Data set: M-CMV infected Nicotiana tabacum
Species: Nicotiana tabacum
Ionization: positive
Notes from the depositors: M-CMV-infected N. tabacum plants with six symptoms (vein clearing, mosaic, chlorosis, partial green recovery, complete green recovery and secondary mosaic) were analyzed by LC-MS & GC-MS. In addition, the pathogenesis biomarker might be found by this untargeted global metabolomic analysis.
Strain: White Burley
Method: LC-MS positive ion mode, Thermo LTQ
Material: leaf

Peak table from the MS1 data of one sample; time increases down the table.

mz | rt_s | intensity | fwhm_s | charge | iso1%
611.1 | 160 | 2.8e4 | 2 | - | -
456.4 | 160 | 2.8e4 | 2 | - | -
434.3 | 160 | 2.7e4 | 3 | - | -
413.3 | 160 | 2.6e4 | 3 | - | -
317.5 | 160 | 2.4e4 | 2 | - | -
433.2 | 160 | 2.1e4 | 4 | - | -
618.9 | 160 | 1.9e4 | 2 | - | -
382.1 | 160 | 1.7e4 | 3 | - | -
110.1 | 160 | 1.6e4 | 2 | - | -
507.2 | 160 | 1.5e4 | 2 | - | -
422.2 | 160 | 1.4e4 | 4 | - | -
607.0 | 160 | 5.8e4 | 2 | - | -
622.3 | 160 | 5.3e4 | 3 | - | -
453.7 | 160 | 4.5e4 | 2 | - | -
216.9 | 160 | 4.1e4 | 2 | - | -
318.3 | 160 | 3.4e4 | 1 | - | -
245.0 | 160 | 3.1e4 | 3 | - | -
595.5 | 160 | 2.5e4 | 3 | - | -
319.2 | 160 | 2.0e4 | 4 | - | -
605.3 | 160 | 2.0e4 | 4 | - | -
423.3 | 160 | 1.9e4 | 2 | - | -
82.3 | 160 | 1.7e4 | 3 | - | -
620.5 | 160 | 1.6e4 | 3 | - | -
457.2 | 160 | 1.6e4 | 2 | - | -
742.8 | 160 | 1.3e4 | 4 | - | -
206.2 | 161 | 6.5e4 | 2 | - | -
596.9 | 161 | 3.8e4 | 3 | - | -
453.4 | 161 | 1.8e4 | 4 | - | -
386.3 | 161 | 4.3e4 | 1 | - | -
183.3 | 161 | 4.2e4 | 1 | - | -
316.1 | 161 | 3.1e4 | 4 | - | -
725.5 | 161 | 2.0e4 | 7 | - | -
455.2 | 161 | 1.5e4 | 3 | - | -
374.3 | 161 | 1.4e4 | 3 | - | -
172.2 | 161 | 1.7e4 | 6 | - | -
174.1 | 162 | 7.0e4 | 2 | 1 | 21
115.9 | 162 | 4.7e4 | 5 | - | -
92.2 | 162 | 2.6e4 | 18 | - | -
194.1 | 162 | 2.6e4 | 3 | - | -
176.1 | 162 | 2.4e4 | 3 | - | -
266.2 | 162 | 1.9e4 | 5 | - | -
158.2 | 162 | 1.8e4 | 5 | - | -
213.0 | 162 | 1.7e4 | 5 | - | -
148.0 | 162 | 1.6e4 | 6 | - | -
448.2 | 162 | 1.3e4 | 2 | 1 | 42
118.1 | 162 | 5.2e4 | 21 | - | -
363.3 | 162 | 5.1e4 | 4 | - | -
150.1 | 162 | 5.1e4 | 8 | - | -
195.1 | 162 | 4.2e4 | 5 | - | -
191.1 | 162 | 3.1e4 | 6 | - | -
702.2 | 162 | 2.2e4 | 2 | 1 | 33
407.3 | 162 | 1.9e4 | 2 | - | -
192.1 | 162 | 1.7e4 | 6 | - | -
284.4 | 162 | 1.6e4 | 3 | - | -
447.2 | 162 | 1.5e4 | 4 | - | -
119.0 | 162 | 1.4e4 | 7 | - | -
322.1 | 162 | 1.3e4 | 3 | - | -
333.2 | 163 | 7.1e4 | 2 | - | -
334.4 | 163 | 7.1e4 | 3 | 1 | 28
84.0 | 163 | 6.3e4 | 6 | - | -
499.0 | 163 | 5.0e4 | 2 | - | -
85.1 | 163 | 3.3e4 | 5 | - | -
336.4 | 163 | 3.0e4 | 2 | - | -
499.7 | 163 | 3.0e4 | 2 | - | -
234.1 | 163 | 2.1e4 | 5 | - | -
457.4 | 163 | 1.7e4 | 3 | - | -
134.1 | 163 | 1.4e4 | 5 | - | -
146.1 | 163 | 1.4e4 | 7 | - | -
328.2 | 163 | 1.3e4 | 3 | - | -
125.0 | 163 | 1.3e4 | 7 | - | -
444.4 | 163 | 1.3e4 | 3 | - | -
357.4 | 163 | 6.7e4 | 3 | 1 | 37
334.2 | 163 | 5.6e4 | 3 | 1 | 36
295.2 | 163 | 3.6e4 | 3 | - | -
714.6 | 163 | 1.4e4 | 2 | - | -
713.6 | 164 | 1.7e4 | 3 | - | -
465.4 | 164 | 1.5e4 | 3 | - | -
725.2 | 164 | 2.0e4 | 4 | 1 | 46
260.1 | 164 | 1.3e4 | 4 | - | -
348.3 | 165 | 4.5e4 | 2 | 1 | 17
716.2 | 165 | 3.5e4 | 2 | 1 | 31
153.1 | 165 | 2.2e4 | 5 | - | -
212.2 | 165 | 2.1e4 | 6 | - | -
434.1 | 165 | 1.9e4 | 3 | - | -
721.5 | 165 | 1.3e4 | 2 | - | -
190.1 | 165 | 6.0e4 | 2 | - | -
209.2 | 165 | 3.8e4 | 3 | - | -
90.1 | 165 | 3.7e4 | 7 | - | -
838.7 | 165 | 3.1e4 | 2 | 1 | 49
86.3 | 165 | 2.7e4 | 3 | - | -
324.9 | 165 | 1.6e4 | 10 | - | -
173.1 | 165 | 1.6e4 | 3 | - | -
372.3 | 165 | 1.5e4 | 3 | - | -
232.2 | 165 | 1.5e4 | 4 | - | -
258.2 | 165 | 1.5e4 | 2 | - | -
189.1 | 165 | 1.4e4 | 5 | - | -
452.2 | 165 | 1.3e4 | 4 | - | -
298.1 | 165 | 1.9e4 | 1 | - | -
104.0 | 165 | 1.7e4 | 7 | - | -
468.2 | 165 | 1.6e4 | 4 | - | -
